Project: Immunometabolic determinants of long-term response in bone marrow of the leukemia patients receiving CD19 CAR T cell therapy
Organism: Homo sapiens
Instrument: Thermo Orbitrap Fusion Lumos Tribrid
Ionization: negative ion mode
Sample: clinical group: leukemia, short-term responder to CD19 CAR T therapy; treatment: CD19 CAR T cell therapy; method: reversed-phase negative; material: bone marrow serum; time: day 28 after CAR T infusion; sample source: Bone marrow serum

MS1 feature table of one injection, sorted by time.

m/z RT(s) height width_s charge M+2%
386.8412 2 1.4e6 3 - -
416.7970 3 1.8e6 4 1 14
344.8666 4 2.0e6 10 1 -
453.7868 4 1.3e6 10 1 -
307.8561 7 3.5e6 19 - -
225.8974 19 1.4e6 38 1 33
116.9286 25 1.0e7 43 - -
145.9309 26 2.4e6 42 - -
235.9261 31 9.8e6 42 1 -
207.9312 31 2.7e6 41 - -
352.8537 31 2.0e6 39 - -
198.9364 44 6.9e6 46 - -
365.8839 48 2.3e6 6 1 -
328.8944 48 1.7e6 7 1 -
421.8419 49 1.8e6 6 1 -
551.7995 49 1.4e6 5 1 -
434.8720 50 2.1e7 5 1 2
402.9170 50 4.5e6 5 1 -
419.8966 50 3.1e6 5 - -
175.9594 50 1.9e6 8 - -
438.8650 50 1.4e6 5 - -
564.8296 51 1.2e7 5 1 6
548.8524 51 1.1e7 5 1 18
694.7881 51 5.7e6 5 1 9
420.8928 51 2.4e6 5 - -
305.9175 51 2.1e6 6 - -
824.7456 51 2.0e6 5 1 15
678.8106 51 5.4e6 5 1 21
808.7683 51 2.7e6 4 1 25
662.8333 51 1.6e6 4 1 37
418.8946 52 1.7e7 5 - -
532.8749 52 3.6e6 5 1 32
404.9151 52 1.4e6 5 1 13
174.9561 52 5.4e7 8 - -
304.9141 52 3.7e7 6 - -
288.9364 52 2.5e7 6 1 13
158.9786 52 9.6e6 8 1 16
272.9588 52 5.9e6 6 1 26
146.9612 52 4.9e6 8 - -
308.9069 52 1.7e6 6 - -
130.9836 52 1.6e6 8 1 17
502.8594 53 7.3e6 2 1 4
632.8178 53 5.1e6 2 1 -
486.8820 53 4.9e6 2 1 -
616.8402 53 4.1e6 2 1 19
762.7751 53 2.1e6 2 1 10
746.7978 53 2.0e6 2 1 22
372.9013 54 8.2e6 2 1 -
570.8467 54 8.0e6 2 - -
638.8347 54 5.7e6 2 1 -
554.8691 54 4.9e6 2 - -
356.9239 54 3.8e6 2 1 15
622.8573 54 3.2e6 2 - -
700.8048 54 3.0e6 2 - -
768.7919 54 2.3e6 4 - -
242.9435 54 1.3e7 4 1 -
508.8762 54 1.0e7 2 1 -
576.8639 54 1.0e7 3 1 -
440.8892 54 1.0e7 2 - -
226.9660 54 5.3e6 4 1 14
424.9118 54 4.1e6 2 - -
706.8221 54 3.9e6 2 - -
560.8863 54 3.9e6 2 1 -
492.8989 54 3.8e6 2 - -
758.8310 54 1.6e6 2 - -
132.9234 54 1.5e6 3 - -
115.9207 54 1.4e6 3 - -
378.9182 55 1.7e7 4 1 2
446.9062 55 1.4e7 4 1 3
310.9311 55 1.0e7 4 1 -
362.9408 55 8.8e6 4 1 12
644.8519 55 8.4e6 2 1 -
712.8392 55 6.8e6 2 1 -
780.8263 55 5.1e6 3 - -
848.8133 55 3.9e6 3 - -
294.9535 55 3.8e6 4 1 12
628.8742 55 3.1e6 2 1 -
696.8614 55 2.3e6 3 1 -
916.8011 55 2.0e6 2 - -
764.8479 55 1.7e6 3 - -
783.8346 55 1.4e6 2 - -
715.8476 55 1.4e6 2 - -
749.8406 55 1.4e6 2 - -
514.8932 55 1.6e7 4 1 -
582.8809 55 1.6e7 4 1 4
430.9286 55 2.8e6 4 1 13
684.8623 55 2.1e6 3 - -
650.8688 56 1.4e7 4 1 5
718.8561 56 1.3e7 3 - -
786.8433 56 1.1e7 3 1 -
854.8305 56 7.7e6 4 - -
922.8178 56 4.6e6 4 - -
566.9033 56 3.0e6 5 1 19
498.9159 56 2.7e6 5 1 14
752.8495 56 2.6e6 3 - -
990.8052 56 2.3e6 3 - -
820.8373 56 2.2e6 3 - -
734.8298 56 2.0e6 4 - -
666.8428 56 1.7e6 4 - -
598.8551 56 1.7e6 3 - -
888.8243 56 1.6e6 3 - -
802.8170 56 1.6e6 4 - -
770.8659 56 1.3e6 4 1 -
721.8645 57 4.9e6 3 - -
789.8519 57 4.8e6 4 1 -
823.8456 57 4.1e6 4 1 -
857.8390 57 3.7e6 4 1 -
891.8327 57 3.2e6 3 1 -
653.8773 57 2.6e6 4 - -
634.8913 57 2.5e6 4 1 19
702.8786 57 2.2e6 4 1 19
993.8137 57 1.9e6 3 1 -
831.8327 57 1.7e6 3 1 -
824.3472 57 1.4e6 3 2 -
858.3409 57 1.3e6 3 2 -
755.8582 57 5.2e6 4 1 -
687.8710 57 4.5e6 3 1 -
925.8265 57 2.4e6 3 1 -
797.8389 57 2.2e6 3 1 -
959.8201 57 2.1e6 3 - -
763.8453 57 2.0e6 3 - -
865.8262 57 1.6e6 3 1 -
899.8198 57 1.5e6 3 - -
729.8515 57 1.4e6 4 - -
695.8578 57 1.4e6 3 - -
619.8835 57 1.4e6 3 - -
933.8138 58 1.4e6 3 1 -
928.8353 59 2.0e7 4 1 5
759.3686 59 6.0e6 4 - -
895.3435 59 4.2e6 4 - -
657.3876 59 2.4e6 4 - -
937.3242 59 1.8e6 4 2 -
1268.7716 59 1.5e6 3 - -
520.9102 59 1.0e8 5 1 3
588.8980 59 1.0e8 5 1 4
452.9230 59 9.7e7 5 1 3
656.8858 59 7.2e7 4 1 4
724.8731 59 6.5e7 4 1 4
792.8604 59 5.1e7 4 1 4
860.8476 59 3.6e7 4 1 4
758.8669 59 2.1e7 4 1 -
826.8544 59 1.7e7 4 1 -
690.8796 59 1.7e7 4 1 -
604.8723 59 1.6e7 4 1 9
894.8416 59 1.3e7 4 1 -
672.8599 59 1.2e7 5 1 10
740.8472 59 1.2e7 5 1 11
996.8227 59 1.2e7 4 1 4
808.8344 59 1.0e7 4 1 12
766.8541 59 9.8e6 4 - -
834.8417 59 9.1e6 4 1 -
732.8603 59 8.6e6 4 1 -
800.8477 59 8.6e6 4 1 -
1064.8104 59 8.4e6 4 1 -
868.8348 59 7.7e6 3 1 -
876.8216 59 7.6e6 4 1 11
902.8288 59 7.4e6 4 - -
962.8290 59 7.3e6 4 1 -
698.8670 59 6.8e6 4 1 -
1030.8165 59 5.6e6 3 1 -
793.3623 59 5.5e6 4 2 -
725.3750 59 5.4e6 4 - -
827.3561 59 5.4e6 4 1 -
936.8227 59 5.2e6 4 1 -
1132.7973 59 5.1e6 4 1 -
970.8162 59 5.0e6 3 - -
861.3495 59 4.7e6 4 2 -
944.8089 59 4.5e6 4 1 10
622.8922 59 4.3e6 4 - -
691.3812 59 4.1e6 4 2 -
664.8731 59 3.9e6 4 1 -
1004.8098 59 3.8e6 4 - -
1038.8038 59 3.8e6 3 1 -
1098.8034 59 3.2e6 4 1 -
801.3492 59 3.1e6 3 2 -
929.3372 59 3.1e6 4 2 -
1012.7966 59 2.8e6 4 - -
1072.7970 59 2.8e6 3 - -
963.3310 59 2.7e6 3 - -
767.3556 59 2.7e6 3 1 -
869.3367 59 2.6e6 3 2 -
835.3432 59 2.6e6 3 2 -
1200.7849 59 2.5e6 3 1 -
1031.3185 59 2.4e6 2 - -
903.3299 59 2.3e6 3 - -
997.3246 59 2.3e6 3 2 -
733.3619 59 2.3e6 4 2 -
1080.7842 59 2.3e6 4 1 -
1166.7905 59 2.2e6 2 - -
774.8407 59 2.1e6 4 - -
1140.7845 59 1.9e6 2 1 -
699.3683 59 1.9e6 3 2 -
630.8810 59 1.7e6 4 - -
1039.3062 59 1.6e6 2 - -
1174.7781 59 1.4e6 2 1 -
971.3176 59 1.4e6 3 - -
316.9480 60 7.7e7 5 1 2
384.9352 60 7.6e7 5 1 3
112.9856 60 7.2e7 6 1 1
248.9604 60 6.9e7 5 1 2
